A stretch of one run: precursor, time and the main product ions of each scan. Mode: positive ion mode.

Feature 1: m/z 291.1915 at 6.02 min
(121.108, 5)|(131.825, 5)|(144.092, 6)|(146.118, 6)|(147.080, 5)|(149.024, 10)|(150.022, 5)|(159.122, 6)|(160.133, 14)|(171.118, 6)|(178.975, 5)|(186.922, 5)|(187.150, 6)|(191.114, 6)|(206.089, 5)|(209.086, 9)|(210.906, 6)|(240.183, 5)|(253.126, 5)|(275.203, 7)|(289.292, 6)|(291.191, 100)

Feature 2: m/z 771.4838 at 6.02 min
(93.069, 7)|(123.043, 7)|(135.115, 9)|(189.097, 8)|(197.131, 15)|(223.074, 10)|(232.012, 9)|(261.047, 8)|(287.163, 8)|(288.977, 7)|(319.835, 7)|(353.162, 7)|(431.115, 8)|(433.201, 8)|(442.287, 8)|(443.288, 7)|(448.921, 8)|(487.285, 7)|(501.321, 7)|(768.501, 8)|(769.572, 9)|(771.483, 100)

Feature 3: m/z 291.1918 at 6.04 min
(101.086, 4)|(107.052, 4)|(109.064, 4)|(111.080, 4)|(121.031, 3)|(129.045, 4)|(131.083, 4)|(149.024, 28)|(160.133, 10)|(165.090, 4)|(167.032, 4)|(201.128, 5)|(213.085, 4)|(235.093, 4)|(246.092, 4)|(248.032, 4)|(252.224, 4)|(262.228, 4)|(273.219, 6)|(289.187, 4)|(289.214, 5)|(291.192, 100)

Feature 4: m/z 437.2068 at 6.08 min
(149.023, 26)|(178.172, 14)|(186.011, 31)|(190.067, 13)|(204.981, 23)|(223.205, 14)|(235.066, 13)|(251.074, 18)|(261.044, 24)|(268.133, 15)|(279.053, 36)|(279.109, 22)|(298.068, 14)|(298.132, 17)|(302.172, 15)|(307.137, 36)|(316.147, 12)|(335.118, 13)|(409.179, 28)|(409.681, 41)|(427.067, 23)|(437.207, 100)

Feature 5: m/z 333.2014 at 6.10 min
(151.069, 5)|(152.062, 4)|(152.078, 4)|(171.115, 4)|(180.106, 4)|(181.085, 6)|(187.107, 3)|(191.106, 16)|(195.101, 5)|(205.122, 3)|(211.065, 3)|(231.136, 5)|(232.143, 100)|(233.148, 19)|(246.160, 7)|(247.155, 4)|(261.162, 4)|(264.139, 6)|(269.194, 4)|(278.142, 4)|(299.162, 4)|(333.201, 24)

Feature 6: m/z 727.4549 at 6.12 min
(173.129, 2)|(202.137, 2)|(243.129, 3)|(244.138, 3)|(247.164, 3)|(287.157, 3)|(290.186, 2)|(309.205, 3)|(317.146, 2)|(346.202, 2)|(371.163, 3)|(376.153, 3)|(377.664, 2)|(385.026, 3)|(385.227, 3)|(391.181, 2)|(419.240, 4)|(422.247, 4)|(441.224, 2)|(666.400, 3)|(705.846, 3)|(727.461, 100)

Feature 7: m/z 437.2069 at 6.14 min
(129.076, 8)|(177.005, 11)|(195.013, 14)|(204.985, 14)|(226.991, 8)|(235.068, 11)|(251.074, 11)|(253.068, 10)|(261.043, 21)|(263.045, 9)|(270.099, 12)|(279.050, 21)|(279.104, 26)|(297.066, 13)|(298.135, 11)|(301.144, 19)|(306.121, 8)|(307.137, 63)|(335.116, 10)|(355.252, 9)|(381.120, 9)|(437.210, 100)

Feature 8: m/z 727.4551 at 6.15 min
(123.043, 3)|(129.076, 3)|(144.173, 3)|(146.113, 3)|(170.080, 3)|(220.942, 3)|(274.186, 3)|(282.059, 3)|(283.123, 3)|(286.179, 3)|(315.187, 3)|(318.192, 3)|(335.127, 3)|(352.860, 3)|(375.199, 3)|(385.233, 4)|(419.239, 9)|(420.257, 4)|(442.692, 3)|(451.291, 3)|(477.314, 3)|(727.458, 100)

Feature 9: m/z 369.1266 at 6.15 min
(121.068, 8)|(139.079, 8)|(151.018, 8)|(182.066, 7)|(189.165, 7)|(195.121, 7)|(197.106, 8)|(221.102, 8)|(223.163, 8)|(231.139, 8)|(237.005, 7)|(239.000, 8)|(249.067, 12)|(257.001, 9)|(266.058, 7)|(277.185, 7)|(279.098, 8)|(291.197, 8)|(301.139, 100)|(302.146, 14)|(303.152, 9)|(351.208, 8)

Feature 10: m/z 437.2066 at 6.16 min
(149.024, 7)|(177.004, 15)|(186.008, 6)|(204.980, 12)|(251.077, 6)|(261.043, 19)|(265.075, 9)|(270.103, 13)|(279.054, 13)|(279.107, 10)|(280.052, 5)|(297.064, 7)|(298.135, 29)|(301.143, 24)|(307.137, 45)|(308.141, 7)|(335.120, 5)|(409.050, 6)|(409.177, 7)|(434.287, 5)|(435.219, 6)|(437.209, 100)

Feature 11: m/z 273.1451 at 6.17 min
(105.067, 20)|(117.070, 32)|(119.084, 17)|(129.075, 31)|(131.085, 21)|(133.101, 34)|(141.067, 24)|(143.085, 18)|(145.100, 19)|(146.106, 17)|(147.077, 16)|(157.104, 15)|(159.117, 29)|(169.100, 18)|(185.134, 22)|(187.115, 18)|(187.148, 91)|(188.152, 15)|(211.148, 60)|(229.158, 100)|(230.161, 25)|(273.147, 54)

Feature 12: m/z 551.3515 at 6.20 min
(123.081, 6)|(161.097, 6)|(171.058, 6)|(173.134, 6)|(175.098, 7)|(191.138, 6)|(199.097, 13)|(241.171, 6)|(247.133, 6)|(272.163, 6)|(273.166, 7)|(287.145, 6)|(298.143, 6)|(308.095, 6)|(317.685, 6)|(325.189, 6)|(333.122, 6)|(371.136, 6)|(386.202, 6)|(460.297, 6)|(549.402, 7)|(551.354, 100)

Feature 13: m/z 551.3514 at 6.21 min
(91.056, 4)|(123.116, 5)|(127.083, 5)|(153.087, 4)|(156.077, 4)|(163.007, 5)|(185.077, 5)|(188.077, 4)|(227.078, 5)|(256.178, 4)|(261.046, 5)|(262.099, 4)|(262.125, 5)|(267.156, 4)|(271.087, 5)|(286.310, 5)|(288.152, 4)|(331.189, 4)|(353.996, 7)|(465.244, 13)|(549.317, 6)|(551.355, 100)

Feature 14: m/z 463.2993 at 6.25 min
(109.103, 10)|(111.045, 10)|(127.031, 11)|(128.045, 8)|(128.925, 8)|(145.109, 9)|(156.072, 8)|(163.111, 8)|(175.072, 9)|(183.032, 9)|(183.080, 11)|(185.116, 9)|(191.108, 8)|(222.115, 10)|(229.083, 8)|(285.210, 8)|(291.099, 9)|(325.164, 8)|(335.087, 8)|(378.217, 11)|(394.289, 9)|(463.300, 100)

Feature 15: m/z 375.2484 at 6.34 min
(151.006, 9)|(175.111, 13)|(180.994, 10)|(185.021, 9)|(192.105, 10)|(195.097, 20)|(195.998, 12)|(204.145, 10)|(212.101, 11)|(232.015, 10)|(247.167, 9)|(249.105, 13)|(266.045, 9)|(275.198, 12)|(285.135, 12)|(301.139, 23)|(305.133, 10)|(329.250, 10)|(334.228, 17)|(339.216, 9)|(373.290, 10)|(375.251, 100)

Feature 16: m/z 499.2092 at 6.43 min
(121.103, 8)|(125.028, 7)|(126.039, 6)|(143.084, 7)|(145.099, 5)|(151.070, 7)|(186.087, 5)|(210.080, 6)|(221.123, 7)|(246.130, 20)|(247.135, 6)|(247.174, 5)|(263.064, 5)|(263.158, 17)|(264.139, 11)|(278.102, 7)|(293.113, 6)|(295.134, 8)|(387.247, 24)|(388.253, 7)|(482.364, 5)|(499.211, 100)

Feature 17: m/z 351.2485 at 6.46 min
(127.083, 11)|(133.105, 12)|(163.147, 11)|(165.131, 9)|(166.094, 10)|(169.101, 10)|(177.039, 10)|(186.133, 9)|(189.086, 9)|(194.127, 10)|(201.077, 9)|(219.141, 10)|(220.118, 11)|(235.081, 13)|(237.148, 10)|(271.130, 11)|(291.208, 9)|(293.188, 10)|(333.278, 10)|(349.181, 31)|(349.268, 13)|(351.250, 100)

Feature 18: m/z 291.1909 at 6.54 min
(102.091, 6)|(111.043, 8)|(121.101, 8)|(131.085, 7)|(133.098, 7)|(140.109, 7)|(140.937, 10)|(142.119, 9)|(144.085, 8)|(158.117, 7)|(160.133, 21)|(165.052, 7)|(171.118, 7)|(173.129, 8)|(181.122, 6)|(201.175, 8)|(243.104, 10)|(273.224, 7)|(288.311, 8)|(289.135, 10)|(289.210, 14)|(291.192, 100)

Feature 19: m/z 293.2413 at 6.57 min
(131.090, 8)|(142.127, 7)|(147.118, 7)|(155.032, 7)|(158.115, 12)|(159.077, 8)|(160.135, 34)|(168.049, 8)|(171.118, 10)|(177.164, 7)|(191.104, 7)|(193.125, 11)|(204.154, 7)|(207.085, 9)|(217.121, 12)|(219.177, 7)|(231.967, 7)|(247.158, 8)|(253.063, 8)|(273.208, 13)|(291.195, 100)|(293.245, 22)

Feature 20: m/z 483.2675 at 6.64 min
(112.016, 5)|(145.102, 5)|(179.065, 5)|(194.094, 5)|(209.043, 5)|(216.105, 5)|(234.116, 6)|(248.147, 100)|(248.192, 5)|(249.147, 29)|(250.154, 6)|(285.143, 5)|(286.152, 6)|(295.068, 5)|(403.275, 19)|(404.263, 7)|(419.221, 11)|(437.229, 16)|(438.226, 7)|(441.257, 7)|(481.263, 10)|(483.269, 12)

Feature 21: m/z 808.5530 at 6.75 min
(95.088, 35)|(151.117, 43)|(159.120, 100)|(173.135, 45)|(177.094, 52)|(191.108, 58)|(229.122, 44)|(231.173, 35)|(243.132, 35)|(245.155, 41)|(259.162, 43)|(260.170, 39)|(261.146, 69)|(275.167, 51)|(313.174, 40)|(357.211, 55)|(363.185, 36)|(369.245, 47)|(369.287, 40)|(395.252, 56)|(413.259, 71)|(430.912, 35)

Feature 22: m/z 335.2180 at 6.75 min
(147.076, 5)|(163.116, 3)|(194.125, 7)|(206.129, 9)|(219.139, 4)|(223.130, 7)|(233.151, 4)|(234.157, 4)|(235.131, 100)|(236.134, 13)|(247.134, 5)|(247.167, 6)|(249.183, 3)|(261.145, 5)|(274.153, 4)|(275.162, 54)|(276.165, 10)|(294.244, 5)|(317.209, 7)|(318.221, 3)|(333.200, 4)|(335.218, 50)

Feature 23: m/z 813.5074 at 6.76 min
(145.100, 6)|(177.089, 6)|(191.104, 5)|(217.118, 7)|(229.121, 9)|(245.117, 9)|(245.148, 12)|(261.145, 6)|(269.144, 6)|(273.140, 8)|(313.212, 5)|(345.203, 6)|(346.202, 5)|(359.182, 6)|(379.259, 5)|(395.259, 4)|(413.267, 15)|(479.314, 6)|(485.279, 5)|(513.319, 7)|(811.504, 5)|(813.513, 100)

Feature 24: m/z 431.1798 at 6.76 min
(120.083, 7)|(123.081, 8)|(129.074, 9)|(139.060, 7)|(142.133, 8)|(151.006, 8)|(157.103, 9)|(170.096, 8)|(175.074, 7)|(176.056, 7)|(189.080, 8)|(206.100, 16)|(246.108, 8)|(247.132, 16)|(289.153, 8)|(298.164, 11)|(302.185, 7)|(309.109, 13)|(316.174, 18)|(343.146, 7)|(429.313, 12)|(431.183, 100)

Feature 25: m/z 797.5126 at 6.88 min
(105.072, 6)|(133.100, 6)|(135.120, 6)|(161.056, 8)|(175.108, 6)|(177.088, 8)|(203.112, 6)|(208.148, 7)|(231.137, 9)|(245.110, 8)|(245.152, 12)|(257.151, 9)|(261.145, 9)|(313.176, 6)|(327.197, 8)|(343.221, 6)|(346.202, 6)|(397.263, 8)|(417.228, 7)|(463.318, 8)|(481.331, 7)|(797.518, 100)

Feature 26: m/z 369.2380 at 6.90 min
(105.070, 5)|(135.038, 5)|(136.053, 5)|(184.086, 5)|(185.097, 5)|(185.135, 5)|(189.127, 5)|(192.141, 5)|(225.088, 5)|(253.129, 5)|(265.138, 9)|(281.194, 5)|(297.113, 5)|(309.221, 5)|(316.129, 4)|(330.280, 5)|(346.246, 5)|(349.238, 5)|(352.257, 5)|(353.147, 5)|(367.253, 13)|(369.240, 100)

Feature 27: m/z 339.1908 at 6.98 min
(105.072, 6)|(163.017, 6)|(168.168, 7)|(173.094, 6)|(173.131, 6)|(181.125, 6)|(189.129, 7)|(194.133, 6)|(235.129, 7)|(277.164, 7)|(283.197, 8)|(290.135, 7)|(299.178, 8)|(300.219, 6)|(301.145, 7)|(303.189, 6)|(318.885, 6)|(319.215, 8)|(336.220, 7)|(337.225, 7)|(337.338, 6)|(339.194, 100)

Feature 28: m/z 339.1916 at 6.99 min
(107.085, 6)|(129.069, 5)|(135.115, 5)|(147.117, 7)|(151.043, 5)|(164.140, 7)|(191.182, 5)|(232.175, 6)|(235.214, 8)|(245.983, 6)|(259.095, 7)|(259.205, 5)|(264.172, 6)|(264.220, 7)|(271.182, 6)|(297.099, 6)|(301.137, 14)|(305.252, 6)|(320.194, 6)|(321.178, 5)|(336.246, 6)|(339.193, 100)

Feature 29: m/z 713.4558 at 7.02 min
(243.098, 8)|(287.096, 14)|(315.235, 8)|(321.240, 30)|(324.680, 8)|(340.189, 9)|(343.180, 10)|(359.244, 9)|(381.240, 8)|(413.261, 12)|(414.266, 16)|(415.150, 18)|(454.207, 11)|(465.307, 8)|(491.346, 8)|(508.934, 8)|(525.350, 9)|(555.749, 10)|(665.260, 9)|(695.350, 10)|(711.416, 16)|(713.457, 100)

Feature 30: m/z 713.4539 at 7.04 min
(183.145, 11)|(245.152, 13)|(260.188, 9)|(261.152, 9)|(321.241, 19)|(395.250, 11)|(405.258, 15)|(413.273, 11)|(415.156, 11)|(437.265, 9)|(451.226, 9)|(457.292, 9)|(465.307, 9)|(481.299, 9)|(485.314, 10)|(511.333, 12)|(513.326, 9)|(549.349, 13)|(571.231, 9)|(711.431, 39)|(711.478, 11)|(713.455, 100)

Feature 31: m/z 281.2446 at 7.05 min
(63.999, 8)|(91.052, 8)|(107.087, 20)|(111.116, 7)|(123.107, 7)|(133.103, 9)|(136.084, 7)|(138.136, 7)|(149.023, 100)|(149.135, 7)|(150.029, 8)|(175.153, 7)|(177.148, 7)|(187.115, 7)|(189.164, 8)|(191.172, 7)|(215.179, 13)|(217.193, 24)|(233.191, 17)|(235.209, 9)|(239.006, 7)|(263.231, 7)

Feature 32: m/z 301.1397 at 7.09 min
(105.070, 6)|(112.088, 5)|(118.085, 5)|(149.102, 5)|(157.084, 5)|(185.133, 5)|(216.961, 6)|(221.114, 6)|(225.163, 5)|(239.163, 5)|(239.967, 5)|(242.106, 6)|(245.066, 5)|(255.236, 6)|(257.182, 6)|(258.276, 8)|(261.088, 7)|(270.145, 5)|(285.187, 8)|(298.343, 5)|(299.194, 6)|(301.140, 100)

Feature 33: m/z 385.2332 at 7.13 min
(177.089, 9)|(178.093, 7)|(181.083, 2)|(204.112, 2)|(217.117, 4)|(218.126, 5)|(232.145, 3)|(243.132, 2)|(244.143, 5)|(257.152, 48)|(258.153, 9)|(261.147, 5)|(297.182, 8)|(298.190, 100)|(299.193, 14)|(300.200, 3)|(315.191, 10)|(316.197, 5)|(339.192, 3)|(340.198, 3)|(367.225, 4)|(385.235, 33)

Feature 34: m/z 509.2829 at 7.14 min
(97.072, 8)|(124.112, 9)|(131.087, 6)|(195.063, 7)|(206.097, 10)|(223.140, 8)|(236.141, 8)|(250.146, 8)|(254.137, 7)|(276.177, 100)|(277.178, 25)|(278.175, 15)|(304.212, 8)|(320.223, 7)|(378.090, 7)|(445.234, 8)|(446.234, 7)|(463.241, 12)|(464.238, 8)|(507.207, 7)|(507.323, 19)|(509.283, 11)

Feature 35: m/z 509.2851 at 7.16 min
(121.099, 6)|(124.025, 6)|(125.116, 5)|(158.102, 7)|(180.079, 12)|(222.133, 6)|(234.133, 9)|(241.214, 7)|(245.094, 7)|(276.178, 100)|(277.178, 25)|(278.179, 11)|(288.931, 6)|(291.218, 6)|(331.225, 8)|(445.239, 7)|(463.244, 13)|(465.243, 5)|(466.239, 7)|(476.250, 7)|(507.330, 14)|(509.280, 11)

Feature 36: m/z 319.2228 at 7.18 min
(75.961, 1)|(107.083, 1)|(125.096, 1)|(145.095, 1)|(162.974, 1)|(170.959, 1)|(175.156, 1)|(177.097, 1)|(186.044, 1)|(202.119, 1)|(211.143, 1)|(240.902, 1)|(249.202, 1)|(265.195, 1)|(271.130, 1)|(298.181, 1)|(302.220, 1)|(303.226, 1)|(303.269, 1)|(317.170, 1)|(317.208, 11)|(319.225, 100)

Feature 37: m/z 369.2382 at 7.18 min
(117.064, 2)|(134.099, 2)|(159.114, 2)|(161.135, 2)|(165.052, 2)|(180.114, 2)|(189.075, 2)|(215.173, 3)|(245.143, 3)|(250.164, 2)|(251.144, 2)|(263.161, 19)|(264.166, 4)|(264.220, 3)|(309.918, 2)|(319.219, 6)|(320.228, 4)|(328.227, 3)|(343.146, 2)|(344.194, 2)|(367.225, 18)|(369.240, 100)

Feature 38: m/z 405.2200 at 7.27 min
(121.062, 11)|(123.045, 10)|(135.152, 9)|(165.029, 11)|(179.103, 11)|(184.130, 10)|(203.143, 9)|(214.153, 9)|(221.150, 10)|(226.072, 10)|(231.173, 10)|(239.127, 11)|(251.157, 12)|(263.163, 24)|(319.227, 15)|(337.171, 11)|(337.236, 100)|(338.237, 28)|(359.216, 38)|(360.222, 14)|(367.168, 11)|(373.322, 11)

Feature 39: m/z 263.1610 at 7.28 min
(93.073, 4)|(117.071, 7)|(123.046, 5)|(131.099, 4)|(135.092, 4)|(145.100, 5)|(147.077, 4)|(155.109, 4)|(156.057, 4)|(159.117, 4)|(167.084, 4)|(169.137, 4)|(171.118, 6)|(173.097, 4)|(201.124, 4)|(202.134, 4)|(209.083, 5)|(217.128, 5)|(217.165, 4)|(247.169, 7)|(261.131, 27)|(263.162, 100)

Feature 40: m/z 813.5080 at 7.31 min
(125.065, 6)|(161.055, 12)|(162.059, 6)|(191.104, 7)|(193.081, 7)|(203.108, 6)|(229.121, 6)|(243.134, 7)|(245.152, 7)|(257.119, 7)|(275.165, 6)|(285.147, 6)|(313.214, 8)|(328.200, 6)|(345.203, 10)|(359.206, 6)|(385.234, 10)|(395.262, 8)|(411.244, 6)|(449.299, 6)|(811.489, 11)|(813.513, 100)

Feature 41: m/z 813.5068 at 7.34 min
(177.086, 12)|(207.102, 13)|(217.118, 12)|(229.115, 13)|(235.132, 9)|(245.151, 11)|(261.142, 10)|(275.161, 10)|(277.136, 11)|(329.214, 12)|(337.235, 9)|(345.197, 10)|(359.211, 10)|(361.268, 9)|(379.228, 10)|(385.231, 10)|(407.212, 17)|(408.217, 10)|(455.268, 9)|(481.327, 12)|(811.500, 26)|(813.509, 100)

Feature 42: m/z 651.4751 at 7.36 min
(141.107, 2)|(149.094, 2)|(171.076, 2)|(209.119, 2)|(213.128, 3)|(233.162, 3)|(235.129, 48)|(236.132, 8)|(263.164, 5)|(264.165, 2)|(287.143, 2)|(287.308, 4)|(291.189, 4)|(299.144, 3)|(319.222, 5)|(325.713, 3)|(337.234, 100)|(338.240, 18)|(339.232, 3)|(453.249, 2)|(583.483, 2)|(649.445, 3)

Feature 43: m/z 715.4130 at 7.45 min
(179.068, 18)|(180.069, 3)|(189.016, 13)|(219.100, 3)|(271.094, 23)|(272.101, 4)|(353.172, 100)|(354.175, 18)|(367.223, 4)|(381.260, 3)|(385.236, 71)|(386.238, 12)|(712.430, 2)|(713.462, 2)

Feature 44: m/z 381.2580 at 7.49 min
(110.032, 6)|(159.027, 6)|(159.077, 6)|(159.125, 7)|(171.126, 9)|(174.935, 6)|(185.122, 6)|(235.131, 7)|(236.129, 7)|(255.204, 9)|(263.162, 100)|(264.160, 22)|(305.220, 7)|(319.227, 11)|(320.223, 11)|(325.164, 6)|(339.297, 7)|(364.768, 7)|(368.232, 7)|(379.182, 7)|(379.240, 11)|(381.257, 18)

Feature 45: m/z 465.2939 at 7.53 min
(149.052, 2)|(281.047, 2)|(295.097, 2)|(296.103, 4)|(297.108, 7)|(303.132, 2)|(323.159, 2)|(351.156, 2)|(352.164, 11)|(353.173, 25)|(354.175, 6)|(371.106, 2)|(407.213, 3)|(408.226, 30)|(409.235, 43)|(410.236, 11)|(421.180, 3)|(449.301, 3)|(463.201, 2)|(463.281, 10)|(463.776, 6)|(465.297, 100)

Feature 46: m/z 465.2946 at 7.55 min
(137.103, 9)|(139.058, 11)|(163.144, 10)|(167.053, 19)|(175.082, 9)|(209.094, 10)|(223.061, 17)|(281.050, 15)|(295.092, 13)|(296.103, 13)|(351.154, 14)|(352.164, 17)|(353.170, 23)|(373.095, 9)|(408.223, 28)|(409.233, 52)|(410.240, 20)|(452.749, 10)|(463.274, 11)|(463.283, 10)|(463.777, 24)|(465.294, 100)

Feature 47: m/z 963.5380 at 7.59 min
(175.080, 9)|(226.953, 8)|(229.118, 12)|(233.114, 11)|(235.099, 12)|(259.175, 8)|(295.132, 29)|(329.171, 15)|(363.187, 10)|(397.238, 9)|(401.120, 9)|(429.266, 11)|(446.231, 9)|(463.237, 8)|(495.236, 9)|(508.341, 8)|(563.307, 9)|(959.526, 18)|(960.240, 10)|(960.591, 8)|(961.523, 14)|(963.542, 100)

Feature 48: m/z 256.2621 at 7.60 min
(110.973, 6)|(116.108, 5)|(119.084, 7)|(130.128, 7)|(157.063, 6)|(158.160, 7)|(162.974, 5)|(215.085, 5)|(239.154, 6)|(243.100, 6)|(254.128, 8)|(256.264, 100)

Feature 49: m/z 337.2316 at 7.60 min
(91.060, 9)|(129.128, 8)|(133.087, 8)|(135.113, 6)|(137.137, 7)|(149.090, 5)|(150.125, 8)|(186.875, 5)|(191.072, 6)|(207.004, 6)|(217.797, 6)|(235.132, 5)|(253.071, 5)|(263.150, 6)|(299.196, 6)|(317.210, 5)|(335.217, 100)|(337.232, 14)

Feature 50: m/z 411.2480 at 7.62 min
(110.035, 12)|(164.077, 10)|(167.070, 11)|(203.102, 65)|(204.112, 22)|(217.118, 11)|(243.136, 8)|(244.141, 24)|(283.166, 42)|(284.174, 12)|(287.161, 13)|(303.226, 11)|(323.196, 22)|(324.207, 64)|(325.212, 16)|(335.218, 10)|(341.206, 30)|(365.209, 19)|(366.210, 22)|(393.242, 11)|(409.252, 10)|(411.250, 100)

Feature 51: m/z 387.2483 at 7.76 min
(133.107, 4)|(178.093, 8)|(181.084, 12)|(182.082, 5)|(191.102, 4)|(204.110, 5)|(217.118, 38)|(218.125, 9)|(221.118, 5)|(257.152, 12)|(258.158, 57)|(259.162, 16)|(270.155, 7)|(273.143, 8)|(275.163, 15)|(287.159, 7)|(290.153, 5)|(299.162, 100)|(300.167, 21)|(301.172, 9)|(369.239, 20)|(387.250, 87)

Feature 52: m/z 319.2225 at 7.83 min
(124.123, 2)|(133.098, 3)|(139.114, 2)|(159.115, 2)|(160.131, 2)|(161.094, 3)|(197.134, 3)|(202.975, 3)|(214.115, 2)|(217.180, 3)|(229.038, 3)|(243.132, 2)|(259.201, 3)|(263.180, 3)|(273.149, 2)|(276.207, 3)|(277.217, 2)|(289.160, 2)|(293.246, 2)|(317.123, 3)|(317.209, 6)|(319.224, 100)

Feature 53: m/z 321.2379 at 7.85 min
(100.088, 2)|(143.069, 2)|(156.084, 2)|(171.076, 2)|(173.134, 2)|(201.156, 2)|(205.096, 2)|(220.153, 2)|(239.086, 2)|(245.150, 2)|(247.167, 2)|(267.267, 2)|(277.216, 4)|(278.216, 2)|(286.233, 2)|(300.268, 2)|(301.227, 2)|(313.284, 2)|(318.665, 2)|(319.134, 4)|(319.225, 49)|(321.240, 100)

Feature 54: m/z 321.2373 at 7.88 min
(123.114, 3)|(137.093, 3)|(139.121, 4)|(147.118, 5)|(157.100, 3)|(176.119, 3)|(225.991, 4)|(232.206, 3)|(246.136, 3)|(256.210, 4)|(259.143, 3)|(261.101, 4)|(267.821, 4)|(276.201, 4)|(281.068, 3)|(287.191, 3)|(319.095, 3)|(319.129, 5)|(319.225, 61)|(319.358, 3)|(321.240, 100)

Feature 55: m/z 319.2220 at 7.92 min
(132.988, 6)|(145.102, 6)|(147.128, 4)|(169.101, 6)|(175.106, 5)|(188.132, 6)|(205.084, 7)|(207.190, 6)|(215.144, 5)|(221.129, 4)|(260.018, 8)|(261.185, 4)|(303.157, 5)|(317.207, 14)|(317.243, 5)|(317.337, 5)|(319.225, 100)

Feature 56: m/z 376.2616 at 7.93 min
(94.076, 9)|(129.067, 5)|(130.073, 5)|(131.085, 14)|(139.008, 5)|(141.128, 5)|(143.088, 5)|(145.097, 5)|(149.146, 5)|(173.132, 44)|(174.130, 5)|(185.133, 17)|(186.133, 5)|(199.148, 5)|(215.182, 5)|(239.148, 6)|(245.060, 6)|(277.194, 5)|(301.140, 8)|(357.278, 5)|(374.103, 5)|(376.263, 100)

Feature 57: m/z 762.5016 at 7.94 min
(150.134, 5)|(161.064, 5)|(177.093, 5)|(178.097, 5)|(179.116, 6)|(215.136, 11)|(218.097, 5)|(219.098, 56)|(220.103, 6)|(232.142, 6)|(267.174, 6)|(283.130, 5)|(291.238, 6)|(309.151, 5)|(369.237, 6)|(370.244, 7)|(385.432, 5)|(387.250, 100)|(388.254, 30)|(389.254, 9)|(395.266, 5)|(748.439, 5)

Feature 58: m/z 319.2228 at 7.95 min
(149.910, 11)|(181.107, 8)|(187.911, 7)|(197.014, 6)|(231.028, 7)|(240.165, 7)|(262.129, 7)|(271.213, 7)|(304.025, 7)|(308.700, 11)|(317.207, 7)|(317.287, 7)|(319.224, 100)

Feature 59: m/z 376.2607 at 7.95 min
(122.067, 8)|(129.078, 6)|(131.088, 7)|(133.104, 10)|(136.077, 6)|(157.098, 6)|(159.117, 13)|(161.127, 9)|(173.134, 47)|(175.135, 6)|(185.130, 13)|(186.134, 6)|(189.133, 7)|(199.146, 7)|(211.091, 7)|(257.132, 6)|(286.237, 7)|(293.151, 8)|(301.140, 22)|(373.285, 7)|(374.146, 7)|(376.264, 100)

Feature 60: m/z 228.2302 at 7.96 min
(95.097, 8)|(128.952, 6)|(143.997, 8)|(145.931, 7)|(155.977, 7)|(163.911, 6)|(163.944, 6)|(179.031, 7)|(186.982, 6)|(191.062, 6)|(196.118, 8)|(201.159, 6)|(211.224, 6)|(212.165, 6)|(226.120, 8)|(228.232, 100)

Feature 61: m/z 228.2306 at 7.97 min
(77.063, 7)|(99.083, 6)|(105.935, 6)|(107.059, 6)|(115.962, 6)|(117.936, 7)|(127.966, 7)|(135.952, 9)|(141.981, 6)|(142.924, 7)|(145.930, 5)|(183.140, 5)|(184.984, 10)|(185.084, 7)|(186.958, 6)|(187.126, 8)|(195.077, 5)|(203.138, 7)|(210.230, 5)|(213.164, 7)|(228.231, 100)

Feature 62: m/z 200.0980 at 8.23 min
(84.949, 4)|(109.963, 4)|(120.079, 4)|(125.025, 4)|(126.035, 4)|(137.026, 4)|(138.036, 17)|(140.041, 4)|(142.069, 4)|(153.063, 8)|(154.067, 4)|(159.056, 8)|(160.062, 9)|(162.081, 4)|(164.056, 4)|(166.066, 7)|(172.069, 4)|(179.074, 7)|(188.057, 4)|(191.075, 4)|(192.086, 4)|(200.099, 100)

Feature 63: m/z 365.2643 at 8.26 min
(110.036, 9)|(142.092, 8)|(149.093, 10)|(158.965, 11)|(179.106, 8)|(193.116, 13)|(195.094, 10)|(222.158, 32)|(223.170, 11)|(226.949, 8)|(237.139, 9)|(238.153, 11)|(263.162, 17)|(277.176, 10)|(291.190, 17)|(292.193, 8)|(333.853, 9)|(347.252, 19)|(348.266, 10)|(363.162, 9)|(363.259, 8)|(365.264, 100)

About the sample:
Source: Cyanobacteria
Acquired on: maXis
Preparation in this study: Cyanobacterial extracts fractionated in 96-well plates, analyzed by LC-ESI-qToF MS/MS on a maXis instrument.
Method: LC-ESI-qToF MS/MS, maXis
Dataset: Cyanobacteria
Accession: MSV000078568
